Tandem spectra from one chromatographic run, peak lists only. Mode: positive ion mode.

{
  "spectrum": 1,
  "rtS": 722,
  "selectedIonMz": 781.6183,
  "msms": {"146.1155": 130,"158.9662": 65,"164.1541": 61,"226.9496": 131,"240.1782": 60,"391.2823": 57,"481.3499": 439,"482.3576": 162,"520.3832": 61,"547.2487": 62,"669.4644": 55,"759.8235": 67,"777.5468": 77,"778.5649": 94,"778.6448": 62,"779.4939": 75,"779.6046": 119,"781.6201": 999}
}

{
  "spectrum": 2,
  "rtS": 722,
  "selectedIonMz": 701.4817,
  "msms": {"158.9648": 311,"226.9514": 999,"227.9511": 111,"294.9391": 114,"362.9264": 260,"430.9134": 655,"466.5490": 84,"547.8489": 84,"548.3491": 127,"566.8914": 568,"634.8748": 159,"666.4828": 118,"698.4801": 248,"698.9848": 202,"699.0564": 79,"699.7529": 120,"699.9638": 99,"701.4817": 742}
}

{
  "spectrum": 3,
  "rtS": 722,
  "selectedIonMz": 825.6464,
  "msms": {"158.9616": 66,"209.0216": 47,"303.1993": 37,"345.2165": 70,"525.3741": 239,"526.3842": 74,"548.8043": 42,"555.2446": 72,"605.8892": 36,"670.6023": 41,"695.7377": 36,"755.0203": 54,"821.7701": 39,"823.0499": 55,"823.4759": 58,"823.5438": 39,"823.6298": 80,"825.6433": 999}
}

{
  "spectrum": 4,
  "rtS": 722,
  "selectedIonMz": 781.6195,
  "msms": {"122.0965": 48,"158.9643": 55,"200.9678": 34,"226.9503": 82,"310.0741": 34,"324.1407": 43,"412.1831": 34,"481.3512": 288,"482.3495": 103,"483.3567": 38,"497.3544": 35,"643.5849": 35,"715.4725": 39,"778.5868": 35,"779.0326": 35,"779.5106": 45,"779.5933": 70,"781.6176": 999}
}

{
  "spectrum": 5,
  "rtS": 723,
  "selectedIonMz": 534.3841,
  "msms": {"182.1118": 62,"221.0837": 63,"226.9508": 114,"281.0520": 109,"282.3283": 67,"284.2962": 60,"319.1552": 62,"404.8353": 72,"448.3615": 83,"499.3528": 95,"519.1309": 60,"522.3730": 66,"525.3772": 92,"532.0362": 72,"532.3510": 105,"532.4770": 74,"532.8443": 68,"534.3806": 999}
}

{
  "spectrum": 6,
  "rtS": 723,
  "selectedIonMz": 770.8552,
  "msms": {"158.9640": 314,"166.0896": 93,"226.9514": 999,"362.9263": 139,"363.9372": 83,"430.9149": 238,"498.9044": 478,"546.4387": 112,"566.8903": 199,"634.8758": 100,"685.5093": 122,"736.9767": 108,"767.5231": 130,"767.6104": 94,"767.7200": 136,"768.4942": 100,"768.6251": 97,"770.8436": 112}
}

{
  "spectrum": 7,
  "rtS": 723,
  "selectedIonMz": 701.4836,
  "msms": {"158.9648": 203,"226.9518": 999,"227.9518": 69,"294.9367": 88,"362.9247": 146,"430.9113": 400,"431.9176": 81,"498.9028": 171,"566.8881": 219,"631.4868": 76,"634.8868": 163,"682.4493": 65,"697.5320": 77,"698.4883": 170,"698.9814": 188,"699.4673": 97,"699.5424": 87,"701.4804": 491}
}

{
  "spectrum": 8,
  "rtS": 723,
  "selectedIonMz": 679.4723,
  "msms": {"137.1001": 86,"226.9496": 100,"373.7200": 87,"492.8542": 84,"525.3292": 150,"525.8309": 215,"591.4545": 90,"592.4550": 113,"613.4409": 92,"634.8840": 89,"644.3070": 84,"644.4305": 139,"657.7818": 126,"663.4564": 103,"676.4725": 87,"677.4441": 166,"677.9562": 182,"679.4681": 999}
}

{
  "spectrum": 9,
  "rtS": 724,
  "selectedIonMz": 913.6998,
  "msms": {"158.9653": 12,"226.9475": 12,"362.9189": 9,"363.9213": 7,"388.2564": 7,"466.5341": 9,"631.4359": 49,"632.4387": 38,"633.4415": 12,"643.1143": 8,"733.5222": 7,"909.6937": 9,"910.6468": 12,"910.8672": 7,"911.0091": 10,"911.2867": 10,"911.5958": 10,"913.6946": 999}
}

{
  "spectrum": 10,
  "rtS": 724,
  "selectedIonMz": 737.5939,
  "msms": {"158.9628": 184,"226.9514": 330,"357.1582": 112,"362.9264": 264,"430.9091": 182,"437.3214": 626,"438.3244": 293,"575.4288": 105,"672.6329": 111,"699.4943": 165,"716.8060": 109,"717.4861": 112,"733.4991": 206,"734.0122": 103,"734.5482": 126,"735.4929": 124,"735.5742": 186,"737.5905": 999}
}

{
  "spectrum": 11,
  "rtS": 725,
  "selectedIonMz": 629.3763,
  "msms": {"283.3282": 139,"362.9225": 187,"409.4194": 91,"421.8285": 93,"425.1741": 95,"579.8518": 104,"582.3077": 95,"582.3605": 106,"592.3865": 104,"607.9118": 96,"608.0693": 95,"615.8863": 106,"616.8793": 106,"625.9218": 114,"626.4203": 260,"626.9334": 193,"627.4858": 110,"629.3705": 999}
}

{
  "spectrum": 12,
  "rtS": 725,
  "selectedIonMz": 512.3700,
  "msms": {"106.9491": 109,"174.9438": 97,"178.9885": 99,"217.1011": 101,"226.9537": 97,"243.9412": 93,"254.2875": 123,"356.3875": 93,"363.9325": 93,"464.5100": 131,"474.4826": 93,"499.3565": 115,"509.5818": 236,"510.5555": 115,"510.5829": 180,"510.6591": 107,"510.8655": 101,"512.3647": 999}
}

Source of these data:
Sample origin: Cyanobacteria
MS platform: maXis
Preparation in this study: Cyanobacterial extracts fractionated in 96-well plates, analyzed by LC-ESI-qToF MS/MS on a maXis instrument.
Sample: method: LC-ESI-qToF MS/MS, maXis
Study: Cyanobacteria
Accession: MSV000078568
